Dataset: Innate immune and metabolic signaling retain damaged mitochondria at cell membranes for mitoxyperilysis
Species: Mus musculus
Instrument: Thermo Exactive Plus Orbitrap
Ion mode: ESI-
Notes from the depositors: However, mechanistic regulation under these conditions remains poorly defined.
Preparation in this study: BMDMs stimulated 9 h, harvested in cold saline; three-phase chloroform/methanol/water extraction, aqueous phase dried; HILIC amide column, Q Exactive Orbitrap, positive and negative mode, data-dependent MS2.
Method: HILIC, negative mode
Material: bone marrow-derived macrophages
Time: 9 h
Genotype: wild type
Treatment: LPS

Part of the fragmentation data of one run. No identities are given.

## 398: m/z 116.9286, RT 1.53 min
116.929(100)
99.926(10)

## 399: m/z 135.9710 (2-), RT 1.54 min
135.971(100)
109.942(10)
80.965(5)
105.961(4)
79.957(1)
91.633(1)
110.140(1)
120.682(1)
154.342(1)
91.819(1)
89.664(1)
81.536(1)
131.276(1)
70.338(1)
101.309(1)
74.603(1)
73.871(1)
51.444(1)
69.415(1)

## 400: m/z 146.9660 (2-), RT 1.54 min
61.988(100)
146.966(3)

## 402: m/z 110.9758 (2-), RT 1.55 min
110.976(100)
79.957(8)
95.952(2)
95.935(1)
80.965(1)
70.826(1)
87.985(1)
81.699(1)
127.113(1)
124.495(1)
85.700(1)
95.001(1)
64.787(1)
74.118(1)
73.983(1)
59.935(1)
65.639(1)
58.364(1)

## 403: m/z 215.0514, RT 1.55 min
215.052(100)
204.924(2)
58.948(1)
59.896(1)

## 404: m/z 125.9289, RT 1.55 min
125.929(100)
95.922(2)
65.965(2)

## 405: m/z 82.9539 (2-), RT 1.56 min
82.954(100)
66.959(5)
91.633(2)
60.300(1)
58.310(1)
53.633(1)
102.197(1)
72.644(1)
103.475(1)
98.158(1)
61.417(1)
77.666(1)
81.365(1)
59.555(1)
61.660(1)
54.772(1)
59.177(1)
103.209(1)
71.048(1)
57.651(1)
53.124(1)
54.243(1)
51.739(1)

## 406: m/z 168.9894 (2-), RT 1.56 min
168.990(100)
125.097(10)
161.299(8)
64.580(8)
125.042(8)
105.699(8)
77.147(8)
105.973(8)
65.395(7)
97.113(7)
90.784(7)
51.464(5)

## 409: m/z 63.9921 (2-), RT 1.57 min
63.992(100)
63.962(3)

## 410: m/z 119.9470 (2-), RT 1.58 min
61.988(100)
79.957(10)
119.947(2)
73.060(2)
130.022(2)
82.618(2)
88.477(2)
94.271(2)
103.042(2)
57.565(2)
90.794(2)
95.775(2)
84.203(2)
112.932(2)
60.712(2)
87.975(2)
98.741(2)
92.114(2)
122.067(2)
97.245(2)
63.758(2)
96.919(2)

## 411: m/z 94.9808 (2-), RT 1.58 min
94.981(100)
79.957(25)
76.970(2)
67.030(1)
100.897(1)
114.020(1)
113.500(1)
61.566(1)
62.757(1)
82.508(1)
77.562(1)
50.624(1)
86.905(1)
80.567(1)

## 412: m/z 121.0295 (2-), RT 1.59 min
121.030(100)
91.633(4)
88.569(3)
94.993(3)
112.836(3)
67.048(2)
129.790(2)
98.145(2)
64.649(2)
107.856(2)
75.932(2)
60.348(2)
85.399(2)
129.138(2)
59.165(2)
51.893(2)
61.790(2)
56.777(2)

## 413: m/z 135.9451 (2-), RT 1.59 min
135.945(100)
109.942(89)
80.965(53)
105.961(18)

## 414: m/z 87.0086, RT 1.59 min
87.009(100)
77.786(62)
51.631(59)
57.404(57)
59.987(54)
75.027(53)
55.769(52)
64.599(51)

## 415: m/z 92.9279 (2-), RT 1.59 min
92.928(100)
102.588(15)
99.405(14)
79.548(13)
78.445(11)
75.528(11)
76.436(10)
79.125(10)
56.162(10)
51.470(9)

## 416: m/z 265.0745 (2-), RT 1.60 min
59.013(100)
91.634(69)
91.632(51)
96.960(50)
285.331(29)
197.445(27)
141.897(25)
162.879(24)
248.618(24)
88.194(23)
137.898(23)
66.803(22)
123.532(21)
88.057(21)
63.222(20)
107.859(20)
50.671(19)
65.740(19)
66.547(17)
53.324(17)
51.691(15)

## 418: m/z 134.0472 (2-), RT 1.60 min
134.047(100)
99.443(7)
110.737(6)
93.604(6)
153.172(6)
146.285(5)
98.672(5)
75.677(5)
110.996(5)
74.424(5)
53.566(5)
143.417(5)
114.877(5)
77.127(5)
73.443(4)
60.108(4)

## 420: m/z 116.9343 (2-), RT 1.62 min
99.926(100)

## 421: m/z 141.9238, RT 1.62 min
99.926(100)
109.934(76)
141.924(49)
111.946(4)
57.067(4)
66.098(3)

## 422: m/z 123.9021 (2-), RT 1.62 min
123.902(100)
79.957(2)
109.258(2)
121.748(2)
87.815(1)
139.656(1)
65.305(1)
121.721(1)
84.724(1)
140.858(1)
83.704(1)
90.285(1)
109.853(1)
96.018(1)
53.411(1)
74.333(1)
67.061(1)
61.854(1)

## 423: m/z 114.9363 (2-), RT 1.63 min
114.937(100)
97.931(5)
71.013(2)
91.634(2)
75.955(1)
101.795(1)
119.078(1)
63.429(1)
71.050(1)
74.851(1)
70.207(1)
54.590(1)
53.411(1)

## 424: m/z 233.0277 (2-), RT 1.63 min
233.028(100)
141.002(12)
108.022(5)
251.007(3)
254.925(3)
149.091(3)
154.793(3)
109.064(3)
137.285(2)
123.858(2)
69.754(2)
60.820(2)
145.069(2)
169.066(2)
128.032(2)
113.456(2)
155.217(2)
72.318(2)
63.014(2)
71.492(2)
55.470(2)
56.709(2)
64.217(2)
56.932(2)

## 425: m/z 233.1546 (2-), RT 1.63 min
233.155(100)
141.002(7)
91.633(4)
108.022(4)
140.351(4)
82.037(4)
218.232(3)
105.544(3)
115.369(3)
130.937(3)
124.750(3)
104.572(3)
50.820(3)
54.954(3)
86.236(3)
74.011(3)
86.514(3)
69.364(3)
78.516(3)
51.122(2)
53.634(2)

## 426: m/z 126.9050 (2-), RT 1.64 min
126.905(100)
67.329(3)
120.930(3)
136.987(3)
138.678(3)
67.046(2)
142.252(2)
78.522(2)
106.625(2)
81.464(2)
87.243(2)
58.091(2)
61.587(2)
66.791(2)
61.888(2)
76.193(2)
69.373(2)
62.180(2)

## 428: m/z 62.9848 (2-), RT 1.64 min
62.985(100)
66.291(1)

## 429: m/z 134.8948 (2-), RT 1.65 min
134.895(100)
137.262(4)
64.237(3)
137.639(3)
65.929(3)
109.848(3)
106.884(3)
88.419(3)
106.432(3)
116.647(3)
61.460(3)
68.005(3)
82.911(3)
65.245(3)
57.464(3)
54.243(2)
51.332(2)

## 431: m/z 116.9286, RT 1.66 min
116.929(100)
99.926(11)

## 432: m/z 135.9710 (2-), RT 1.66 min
135.971(100)
109.942(9)
80.965(7)
105.961(3)
79.957(1)

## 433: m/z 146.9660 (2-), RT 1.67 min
61.988(100)
146.966(3)

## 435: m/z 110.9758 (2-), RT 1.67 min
110.976(100)
79.957(7)
95.935(2)
95.952(2)
80.965(1)
82.053(1)
102.582(1)
99.156(1)
94.435(1)
52.574(1)
82.439(1)
61.613(1)
63.112(1)

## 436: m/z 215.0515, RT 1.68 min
215.052(100)
186.898(2)
127.124(1)
151.929(1)

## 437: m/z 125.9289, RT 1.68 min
125.929(100)
85.905(1)
54.905(1)
62.016(1)

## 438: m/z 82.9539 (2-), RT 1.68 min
82.954(100)
66.959(5)
81.034(1)
104.473(1)
92.049(1)
50.968(1)
51.422(1)
67.987(1)
84.511(1)
57.590(1)

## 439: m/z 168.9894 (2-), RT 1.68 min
168.990(100)
125.097(22)
172.481(14)
185.174(13)
101.796(13)
55.054(13)
145.351(13)
121.100(13)
118.708(11)
97.423(11)
72.591(11)
71.594(11)
62.823(11)
83.888(10)
62.691(10)
74.873(10)
54.109(10)
50.027(9)

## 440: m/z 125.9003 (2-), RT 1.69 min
125.900(100)
113.078(4)
102.983(4)
62.567(3)
93.810(3)
115.302(3)
56.481(3)
76.329(3)
107.058(3)
128.344(3)
66.800(3)
96.464(3)
55.450(3)
65.135(3)
56.076(2)
52.572(2)

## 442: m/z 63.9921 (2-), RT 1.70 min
63.992(100)
63.962(3)

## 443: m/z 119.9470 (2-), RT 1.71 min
61.988(100)
79.957(5)
70.453(3)
139.936(3)
86.553(2)
91.633(2)
66.072(2)
82.154(2)
83.439(2)
70.660(2)
77.816(2)
82.818(2)
60.892(2)
63.959(2)
55.733(2)
65.693(2)
70.155(2)
63.599(2)

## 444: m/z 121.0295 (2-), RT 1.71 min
121.030(100)
101.644(2)
72.402(2)
106.690(2)
103.283(1)
99.880(1)
132.648(1)
128.639(1)
97.525(1)
118.856(1)
76.327(1)
66.684(1)
83.309(1)
67.354(1)
56.171(1)
55.375(1)
54.354(1)

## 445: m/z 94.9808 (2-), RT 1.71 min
94.981(100)
79.957(27)
91.634(2)
109.363(2)
56.369(1)
67.030(1)
62.850(1)
80.141(1)

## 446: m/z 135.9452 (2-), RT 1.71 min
135.945(100)
109.942(73)
80.965(51)
105.960(16)
79.957(6)
